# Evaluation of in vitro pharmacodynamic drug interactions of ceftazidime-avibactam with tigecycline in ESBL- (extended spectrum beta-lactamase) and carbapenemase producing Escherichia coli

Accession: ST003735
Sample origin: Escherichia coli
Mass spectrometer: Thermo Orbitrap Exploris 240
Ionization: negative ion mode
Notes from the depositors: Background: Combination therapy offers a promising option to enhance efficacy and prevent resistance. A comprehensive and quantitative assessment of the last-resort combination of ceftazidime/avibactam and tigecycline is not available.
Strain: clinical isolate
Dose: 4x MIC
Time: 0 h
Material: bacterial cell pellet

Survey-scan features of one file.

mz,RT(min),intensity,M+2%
191.0199,12.76,1.2e6,2
618.0853,12.76,8.2e5,6
168.9814,12.76,2.0e5,-
217.0831,12.76,1.2e5,-
356.1041,12.76,9.8e4,-
259.0225,12.77,3.3e5,-
61.0181,12.78,2.1e6,-
420.0221,12.78,7.2e5,3
421.9705,12.78,2.5e5,-
645.0961,12.78,1.2e5,-
233.0781,12.79,4.2e5,-
404.0481,12.79,1.5e5,-
345.0081,12.79,1.4e5,-
133.9919,12.79,1.4e5,-
155.0019,12.80,5.9e5,-
442.0039,12.80,1.7e5,-
570.0826,12.80,1.4e5,-
147.0301,12.82,6.4e5,-
124.0197,12.82,1.7e5,-
61.0181,12.83,2.1e6,-
141.0171,12.85,2.3e6,-
61.0181,12.85,2.1e6,-
272.8834,12.85,4.9e5,-
205.0355,12.85,2.4e5,-
124.0197,12.85,2.1e5,-
273.8833,12.85,1.0e5,-
61.0182,12.86,2.0e6,-
133.0144,12.86,6.0e5,-
246.0276,12.86,2.5e5,-
138.9708,12.86,1.8e5,-
269.0129,12.86,1.6e5,-
360.9640,12.86,1.2e5,-
261.0382,12.87,1.6e6,2
219.0624,12.87,2.1e5,-
359.0156,12.87,9.4e4,-
366.9903,12.87,9.1e4,-
106.0412,12.88,1.9e5,-
246.0338,12.88,9.5e4,-
115.0038,12.93,1.3e6,-
678.0952,12.93,1.1e6,5
136.8919,12.93,2.4e5,-
349.5357,12.93,1.4e5,-
154.9658,12.93,1.2e5,-
700.0773,12.93,1.0e5,-
96.9697,12.94,1.5e6,-
259.0226,12.95,2.0e5,-
71.0139,12.96,6.2e5,-
115.0038,12.97,2.0e6,1
156.9911,12.97,3.9e5,-
179.0383,12.97,1.5e5,-
116.9287,12.99,3.9e5,-
289.0333,13.01,8.3e5,3
61.0182,13.07,1.9e6,-
235.9538,13.07,1.9e5,-
374.0634,13.08,3.5e5,-
129.0195,13.09,5.7e5,-
384.0333,13.09,1.6e5,-
78.9591,13.09,1.6e5,-
111.0089,13.09,1.1e5,-
173.0093,13.10,1.3e6,-
85.0296,13.10,2.0e5,-
141.0171,13.11,2.3e6,-
639.1090,13.11,2.1e6,7
601.1622,13.11,9.1e5,7
155.0020,13.11,6.0e5,-
116.9287,13.11,4.3e5,-
189.0519,13.11,2.2e5,-
179.0383,13.12,1.7e5,-
203.0675,13.12,1.3e5,-
61.0182,13.13,2.0e6,-
83.0252,13.13,4.3e5,-
156.9911,13.13,4.2e5,-
155.0019,13.15,6.2e5,-
423.0306,13.18,1.5e5,-
141.0171,13.19,2.3e6,-
73.0296,13.19,4.7e5,-
83.0252,13.19,4.7e5,-
106.0412,13.19,2.0e5,-
440.9514,13.23,9.4e4,-
96.9697,13.24,7.3e5,-
424.9776,13.24,2.0e5,-
156.9911,13.27,4.1e5,-
61.9891,13.29,1.4e5,-
286.9122,13.30,1.5e5,-
141.0171,13.31,2.2e6,-
313.9313,13.32,2.1e5,-
278.0007,13.32,1.6e5,-
141.0171,13.34,2.2e6,-
146.9662,13.35,3.9e5,-
179.0384,13.35,1.5e5,-
156.9911,13.36,3.9e5,-
250.9818,13.37,1.8e5,-
210.9319,13.38,1.6e5,-
232.9249,13.38,9.1e4,-
156.9911,13.41,3.9e5,-
208.9348,13.41,3.9e5,-
96.9602,13.43,8.9e5,-
73.0296,13.43,4.6e5,-
141.0171,13.45,2.0e6,-
241.0581,13.45,5.2e5,-
116.9287,13.45,4.8e5,-
61.0182,13.46,2.0e6,-
259.0226,13.46,9.2e5,2
191.0200,13.47,1.0e6,-
195.9061,13.47,8.4e5,3
236.9531,13.47,6.2e5,3
236.9882,13.47,6.2e5,3
205.0356,13.47,3.1e5,-
192.9116,13.47,2.7e5,-
149.0094,13.47,2.4e5,-
339.0258,13.47,2.2e5,-
358.9485,13.47,1.0e5,-
237.9531,13.47,1.0e5,-
314.9656,13.47,1.0e5,-
78.9591,13.47,9.5e4,-
174.9377,13.48,1.0e6,-
252.9150,13.48,4.4e5,-
196.8951,13.48,3.3e5,-
98.9560,13.48,2.3e5,-
356.9906,13.48,1.6e5,-
216.9096,13.48,1.5e5,-
235.9918,13.48,1.4e5,-
138.9709,13.48,1.3e5,-
196.9027,13.48,1.3e5,-
274.8726,13.48,1.3e5,-
822.6267,13.48,1.2e5,-
279.0351,13.48,1.1e5,-
404.0446,13.48,9.7e4,-
265.1481,13.48,9.1e4,-
134.8948,13.49,9.5e5,-
136.8919,13.52,3.0e5,-
135.8950,13.52,1.0e5,-
141.0171,13.53,2.0e6,-
61.0182,13.54,1.9e6,-
822.9609,13.54,1.2e5,-
156.9911,13.56,3.5e5,-
386.0168,13.56,3.3e5,-
179.0384,13.56,1.6e5,-
61.0183,13.60,1.9e6,-
250.9818,13.60,1.7e5,-
141.0171,13.62,2.1e6,-
278.0007,13.63,1.5e5,-
258.0386,13.64,2.0e5,-
106.0412,13.64,1.9e5,-
286.9122,13.64,1.3e5,-
235.9538,13.67,2.1e5,-
141.0171,13.68,2.1e6,-
313.9313,13.68,1.9e5,-
61.0182,13.69,1.9e6,-
61.0182,13.72,1.9e6,-
184.9859,13.73,1.4e6,1
61.0183,13.74,2.0e6,-
73.0296,13.74,4.4e5,-
96.9602,13.76,1.5e5,-
61.0182,13.77,1.9e6,-
208.9348,13.77,4.4e5,-
146.9662,13.78,2.1e5,-
210.9319,13.78,1.7e5,-
179.0384,13.79,1.7e5,-
61.0182,13.80,1.9e6,-
156.9911,13.80,3.9e5,-
106.0412,13.82,1.6e5,-
808.6231,13.83,2.9e5,-
794.6196,13.83,9.3e4,-
73.0296,13.85,4.5e5,-
429.0884,13.88,7.4e5,-
83.0252,13.88,5.2e5,-
73.0296,13.88,4.6e5,-
340.1132,13.88,1.9e5,-
356.0873,13.89,1.0e5,-
61.0182,13.91,2.0e6,-
141.0171,13.91,1.9e6,-
155.0020,13.92,6.8e5,-
274.1412,13.92,2.4e5,-
449.1063,13.94,1.0e5,-
236.9882,13.96,5.9e5,4
314.9656,13.97,1.3e5,-
263.4756,13.98,2.8e5,-
779.3425,13.98,2.4e5,12
489.0934,13.98,1.8e5,-
149.0094,13.98,1.4e5,-
279.0351,13.98,1.2e5,-
487.1356,13.98,1.1e5,-
587.9792,13.98,9.3e4,27
505.9888,13.99,1.8e6,5
73.0296,13.99,5.0e5,-
426.0229,13.99,3.5e5,-
445.0882,13.99,2.9e5,41
106.0412,13.99,2.0e5,-
801.3251,13.99,1.7e5,9
61.0182,14.00,2.2e6,-
411.1505,14.00,8.8e5,2
427.1242,14.00,3.9e5,8
78.9592,14.00,1.3e5,-
89.0245,14.01,4.0e5,-
235.9918,14.01,1.4e5,-
527.9708,14.01,1.1e5,-
184.9859,14.03,2.1e6,-
575.1609,14.03,1.9e5,-
433.1322,14.03,1.0e5,-
115.0039,14.08,3.8e5,-
141.0171,14.09,1.9e6,-
65.0146,14.10,2.2e5,-
192.9116,14.10,1.6e5,-
284.9112,14.10,1.2e5,-
262.9632,14.10,1.1e5,-
191.0200,14.11,1.5e6,-
236.9530,14.11,4.5e5,4
226.9421,14.11,2.2e5,-
370.9794,14.11,1.2e5,-
423.9936,14.12,1.8e5,-
61.0182,14.13,2.0e6,-
205.0356,14.13,5.8e5,-
195.9060,14.13,5.2e5,3
206.9678,14.13,1.3e5,-
137.0279,14.13,9.0e4,-
141.0171,14.14,1.9e6,-
275.0887,14.14,4.1e5,-
71.0139,14.14,1.1e5,-
273.8833,14.14,9.1e4,-
73.0296,14.15,4.6e5,-
272.8834,14.15,4.4e5,-
106.0412,14.17,1.8e5,-
337.0782,14.20,3.1e5,-
604.0700,14.21,1.9e5,-
402.9956,14.21,1.0e5,-
620.0536,14.22,4.0e5,5
73.0296,14.25,4.4e5,-
173.1046,14.28,2.2e6,-
136.0995,14.28,6.5e5,-
359.2570,14.28,1.8e5,-
131.0828,14.28,1.5e5,-
178.1214,14.29,5.8e5,-
261.1278,14.29,3.2e5,-
381.2390,14.29,2.0e5,-
162.0982,14.29,1.8e5,-
180.1218,14.29,1.7e5,-
539.3884,14.29,1.5e5,-
395.2337,14.29,9.9e4,-
61.0182,14.30,2.1e6,-
742.0681,14.30,5.4e5,8
277.1016,14.30,1.2e5,-
575.3650,14.30,1.1e5,-
533.3683,14.30,9.6e4,-
166.9840,14.32,1.5e5,-
61.0181,14.33,2.0e6,-
146.9661,14.35,3.3e5,-
196.9945,14.35,1.8e5,-
106.0412,14.36,1.7e5,-
73.0296,14.37,5.0e5,-
686.6951,14.37,1.1e5,-
141.0171,14.39,1.9e6,-
146.9661,14.39,3.8e5,-
184.9858,14.40,7.8e5,-
278.0007,14.40,1.8e5,-
156.9911,14.45,3.8e5,-
260.0777,14.45,1.2e5,-
61.0182,14.46,2.0e6,-
250.9818,14.46,1.7e5,-
232.9248,14.46,1.0e5,-
141.0171,14.48,1.8e6,-
78.9591,14.48,2.4e5,-
313.9312,14.48,2.1e5,-
179.0383,14.48,1.7e5,-
286.9122,14.48,1.4e5,-
210.9318,14.49,1.8e5,-
134.8948,14.51,4.1e5,-
208.9348,14.52,4.3e5,-
686.6950,14.55,1.3e5,-
236.9530,14.56,4.2e5,-
156.9911,14.56,3.4e5,-
136.8918,14.56,1.2e5,-
195.9060,14.57,3.5e5,-
192.9116,14.57,1.2e5,-
244.9526,14.58,2.1e6,3
226.9421,14.58,8.9e5,3
155.0019,14.58,7.5e5,-
322.9300,14.58,6.7e5,-
266.9005,14.58,5.1e5,-
611.1445,14.58,4.5e5,9
334.9579,14.58,3.0e5,-
783.2187,14.58,2.8e5,-
236.9882,14.58,2.7e5,-
156.9366,14.58,1.8e5,-
148.9647,14.58,1.4e5,-
444.0565,14.58,1.3e5,-
355.0263,14.58,9.1e4,-
191.0199,14.59,1.8e6,2
205.0355,14.59,6.9e5,-
305.0690,14.59,5.4e5,-
414.0450,14.59,4.2e5,-
767.7215,14.59,1.3e5,-
61.0182,14.60,2.0e6,-
442.0176,14.60,1.3e6,2
228.0516,14.60,1.0e6,-
156.9910,14.60,3.4e5,-
463.9993,14.60,9.4e4,-
73.0296,14.61,4.6e5,-
83.0252,14.62,6.1e5,-
106.0412,14.62,4.9e5,-
65.0146,14.62,2.6e5,-
304.0611,14.62,1.6e5,-
91.0303,14.62,1.1e5,-
71.0139,14.62,9.6e4,-
482.9616,14.64,3.4e5,-
131.0351,14.67,1.1e5,-
232.9248,14.69,2.1e5,-
319.0637,14.69,2.0e5,-
249.0955,14.69,1.2e5,-
196.9945,14.70,2.8e5,-
150.1152,14.70,2.2e5,-
155.0019,14.71,6.4e5,-
227.1015,14.71,2.7e5,-
160.0825,14.71,1.0e5,-
233.1216,14.72,2.7e5,-
325.0839,14.72,1.9e5,-
154.9475,14.72,1.6e5,-
146.9661,14.73,7.1e5,-
96.9697,14.73,2.5e5,-
61.0182,14.75,1.8e6,-
141.0171,14.76,1.7e6,-
767.7214,14.78,2.0e5,-
83.0251,14.79,5.0e5,-
96.9697,14.79,2.4e5,-
61.0182,14.80,1.9e6,-
155.0019,14.81,6.8e5,-
768.2228,14.81,1.3e5,-
630.1038,14.83,9.3e4,-
579.0271,14.84,5.1e5,6
156.9910,14.84,3.4e5,-
402.9955,14.84,1.6e5,-
141.0171,14.85,1.8e6,-
73.0296,14.85,4.7e5,-
289.0101,14.85,9.6e4,-
61.0181,14.86,1.9e6,-
146.9661,14.88,6.1e5,-
61.0181,14.89,1.9e6,-
83.0251,14.90,4.3e5,-
155.0019,14.95,7.4e5,-
146.9661,14.97,6.0e5,-
65.0146,14.97,1.9e5,-
141.0171,14.98,1.8e6,-
133.0144,14.99,2.2e6,-
156.9910,15.01,3.6e5,-
146.9661,15.03,4.8e5,-
61.0181,15.04,2.0e6,-
133.0144,15.05,2.2e6,-
155.0019,15.06,7.5e5,-
763.6964,15.06,4.0e5,-
156.9910,15.06,3.7e5,-
146.9661,15.09,3.5e5,-
61.0181,15.10,1.9e6,-
83.0251,15.12,4.7e5,-
313.9312,15.12,3.2e5,-
272.8834,15.12,3.1e5,-
141.0171,15.13,1.8e6,-
617.6454,15.15,1.2e5,-
625.6320,15.15,1.1e5,-
614.6412,15.16,1.9e5,-
61.0181,15.17,2.0e6,-
66.1855,15.17,1.0e5,-
155.0019,15.18,7.6e5,-
134.8948,15.18,3.4e5,-
606.6546,15.18,3.3e5,-
136.8918,15.18,1.2e5,-
65.0146,15.19,1.8e5,-
179.0383,15.19,1.7e5,-
863.7006,15.20,1.0e5,-
844.7228,15.21,1.4e6,-
855.7137,15.21,2.1e5,-
61.0182,15.22,2.0e6,-
155.0020,15.22,7.6e5,-
119.0171,15.22,2.3e5,-
61.0182,15.25,2.0e6,-
106.0412,15.25,1.4e5,-
141.0171,15.27,1.7e6,-
763.6966,15.27,2.7e5,-
146.9662,15.30,3.2e5,-
355.9785,15.30,1.0e5,-
156.9911,15.32,3.8e5,-
133.0144,15.35,1.9e6,-
179.0383,15.35,1.7e5,-
141.0171,15.36,1.7e6,-
155.0019,15.38,7.6e5,-
83.0252,15.38,5.0e5,-
106.0412,15.38,2.1e5,-
61.0182,15.41,1.9e6,-
133.0144,15.42,1.4e6,-
61.0182,15.44,2.0e6,-
860.2202,15.44,3.3e5,-
89.0245,15.45,3.8e5,-
237.8714,15.45,1.5e5,-
438.5846,15.46,1.6e6,-
240.8710,15.46,2.3e5,-
234.8724,15.46,1.4e5,-
160.8929,15.46,1.1e5,-
242.8729,15.46,9.9e4,-
239.8717,15.46,9.1e4,-
159.8941,15.47,1.0e5,-
156.8950,15.47,9.7e4,-
